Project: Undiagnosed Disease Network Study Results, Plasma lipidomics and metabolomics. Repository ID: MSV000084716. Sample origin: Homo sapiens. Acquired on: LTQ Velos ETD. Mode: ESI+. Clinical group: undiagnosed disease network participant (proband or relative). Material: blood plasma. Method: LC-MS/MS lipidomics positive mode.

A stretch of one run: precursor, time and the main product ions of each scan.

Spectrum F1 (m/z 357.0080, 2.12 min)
240.9711 7, 247.1176 15, 294.9419 49, 295.9909 11,
297.0391 56, 310.1907 14, 311.0251 100, 312.0370 9,
313.1408 15, 338.2031 14, 338.9787 88, 340.0570 10

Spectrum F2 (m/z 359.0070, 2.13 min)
243.0452 5, 247.0970 14, 255.0885 5, 296.9500 34,
297.8498 14, 298.9773 35, 300.2259 4, 312.1000 8,
312.9857 100, 314.0646 8, 315.1252 11, 339.2751 6,
340.1816 12, 341.1204 62

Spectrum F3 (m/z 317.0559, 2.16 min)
255.2995 5, 256.2675 7, 271.0050 100, 289.0999 50,
290.0840 8, 299.0272 54

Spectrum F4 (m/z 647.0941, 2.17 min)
231.1461 7, 315.2763 5, 331.0572 21, 335.1231 6,
347.2288 6, 349.2487 5, 470.2950 5, 480.2475 10,
512.2348 5, 529.2247 11, 539.0488 53, 540.0033 7,
547.2321 16, 557.0846 11, 583.2546 6, 586.1168 6,
597.2496 17, 601.0921 12, 603.1819 6, 615.3280 36,
629.2049 100, 630.3509 17

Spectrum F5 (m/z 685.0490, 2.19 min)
284.2577 12, 293.0684 12, 369.0435 33, 428.8550 20,
429.7978 12, 459.3421 13, 478.6735 12, 485.3187 15,
565.0232 44, 577.0922 35, 577.9843 13, 595.0343 24,
612.6078 12, 638.9592 100, 639.9860 22, 640.9647 46,
650.0244 18, 653.1672 14, 664.9985 9, 665.9983 18,
667.1249 52, 667.9227 17

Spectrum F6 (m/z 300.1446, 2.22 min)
271.1450 1, 300.1447 100

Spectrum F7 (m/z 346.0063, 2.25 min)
112.0995 41, 168.0347 6, 186.0089 8, 186.0453 12,
196.0408 5, 199.0168 12, 212.0244 15, 214.0387 12,
214.0525 20, 229.9987 9, 232.0619 5, 242.0099 7,
243.0064 25, 258.0297 100, 284.0203 14, 285.9994 6,
302.0185 46

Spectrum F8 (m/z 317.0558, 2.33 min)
162.0802 5, 202.0203 4, 230.1007 4, 254.2910 5,
255.3180 6, 256.1295 23, 257.1883 16, 258.0229 4,
259.1235 4, 270.2697 10, 271.1252 60, 272.1764 10,
273.1359 6, 282.3071 16, 285.1526 5, 288.1599 6,
289.0675 22, 298.1199 11, 299.0832 100, 300.1232 16

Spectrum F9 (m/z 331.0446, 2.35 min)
224.9311 4, 268.9436 12, 270.9975 5, 286.9609 100,
296.1335 5, 298.1267 6, 299.0942 7, 313.1125 12,
314.0480 10

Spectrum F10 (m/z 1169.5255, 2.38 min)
583.1805 58, 584.1819 100, 585.1777 60

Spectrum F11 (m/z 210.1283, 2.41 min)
149.0790 4, 150.0852 17, 151.0915 7, 191.0897 26,
192.0959 100, 193.1021 46

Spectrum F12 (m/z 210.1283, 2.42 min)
191.0822 27, 192.0768 100, 193.0561 51

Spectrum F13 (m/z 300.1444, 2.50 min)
282.2530 12, 283.1739 100

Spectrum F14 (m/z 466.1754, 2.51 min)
128.9539 16, 138.0444 20, 174.8996 7, 177.0256 21,
177.8993 6, 219.9305 8, 254.0919 38, 273.7967 7,
306.2000 8, 306.8513 27, 337.0256 15, 348.2672 6,
354.3694 6, 373.8506 8, 386.8194 16, 393.0861 100,
410.0637 8, 434.3031 6, 439.1604 9, 448.2699 7,
453.7773 8, 458.8544 7

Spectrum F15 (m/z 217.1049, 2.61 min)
94.9465 10, 114.1035 6, 117.0382 13, 121.0444 7,
123.0644 15, 125.0136 10, 126.9153 12, 129.0549 18,
130.1477 5, 133.1147 5, 134.9099 14, 138.1423 5,
143.1820 4, 153.0164 10, 154.9859 37, 157.0962 13,
173.0208 55, 185.0403 23, 189.0640 51, 199.1607 100,
200.1002 7, 203.1999 5

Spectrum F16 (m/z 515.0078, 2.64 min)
104.9922 32, 186.9954 100, 268.9987 49

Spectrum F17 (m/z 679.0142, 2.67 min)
104.9921 13, 186.9956 48, 268.9988 100, 350.9183 5

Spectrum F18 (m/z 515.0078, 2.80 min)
104.9922 34, 186.9955 100, 268.9987 49

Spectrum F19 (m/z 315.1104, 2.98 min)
85.0830 16, 153.0236 13, 164.9455 20, 187.1102 14,
215.1364 5, 254.2783 35, 255.1824 100, 256.2667 36,
269.1827 15, 279.3256 4, 283.1905 56, 287.1955 9,
297.1676 51, 298.1406 6

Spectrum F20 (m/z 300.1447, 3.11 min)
168.0521 4, 241.1714 5, 268.3043 5, 282.1837 19,
283.1468 100

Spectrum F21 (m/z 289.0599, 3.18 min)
179.0076 14, 193.0166 12, 211.0803 5, 257.0053 100

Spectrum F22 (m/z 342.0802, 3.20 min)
196.9741 5, 234.1165 12, 235.1281 4, 249.7822 4,
262.9590 6, 270.1350 7, 272.1780 4, 282.1822 5,
285.3264 11, 299.2982 5, 306.3720 8, 324.1771 75,
325.0993 100, 326.0904 32

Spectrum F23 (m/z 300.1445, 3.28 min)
99.0796 14, 132.9851 6, 135.0857 5, 168.0682 4,
178.1371 6, 240.0361 9, 241.2362 27, 243.2224 5,
282.1526 30, 283.1339 100

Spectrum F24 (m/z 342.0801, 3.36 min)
324.0044 100, 325.1801 11

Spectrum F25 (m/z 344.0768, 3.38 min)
325.0931 24, 326.0223 100, 327.1696 19

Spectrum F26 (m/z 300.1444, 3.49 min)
101.1350 9, 106.0307 5, 114.0300 8, 133.0818 10,
134.0875 7, 143.0413 6, 156.0426 7, 176.1615 5,
178.9711 6, 180.1125 5, 184.1152 7, 187.1742 8,
198.0721 12, 212.2334 17, 236.1959 6, 241.0325 9,
253.8890 12, 269.2634 7, 272.1794 6, 282.2028 80,
283.0651 100, 283.7202 18

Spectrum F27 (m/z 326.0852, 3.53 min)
112.0162 12, 120.9901 9, 137.1574 9, 139.0484 13,
142.1226 10, 224.1142 10, 237.2133 15, 240.2757 12,
241.2508 13, 263.2264 11, 265.2778 32, 266.0763 17,
267.1855 20, 268.1035 9, 280.2727 19, 281.1087 17,
282.1920 26, 291.2444 11, 293.2018 18, 307.1927 62,
308.2514 100, 309.1927 46

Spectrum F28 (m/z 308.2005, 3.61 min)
102.0543 8, 129.0255 51, 143.0085 4, 144.1233 5,
158.8056 7, 166.9729 24, 170.9995 68, 176.0261 100,
218.0529 74, 247.9007 10, 249.1753 5, 272.1116 5,
280.2936 10, 290.1573 26, 291.1545 13

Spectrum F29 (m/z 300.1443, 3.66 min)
114.0789 9, 146.0676 4, 168.1669 14, 181.8741 5,
193.2170 7, 197.9795 6, 208.1059 9, 212.1222 5,
219.1299 7, 227.1712 4, 237.2403 5, 238.0013 7,
239.9944 12, 240.9619 4, 246.2302 8, 254.2276 24,
255.1221 16, 259.1198 13, 264.2074 15, 268.2056 22,
282.1264 50, 283.0826 100

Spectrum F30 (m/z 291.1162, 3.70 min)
132.9473 2, 139.0898 4, 169.1715 2, 180.8781 5,
189.1349 2, 193.1979 4, 207.2065 5, 229.0955 2,
230.8316 5, 232.0332 2, 233.2181 4, 245.2099 7,
247.0725 5, 249.1524 8, 255.3137 5, 259.2393 4,
262.1843 2, 263.2445 3, 272.2598 4, 273.2680 40,
274.1303 12, 291.1200 100
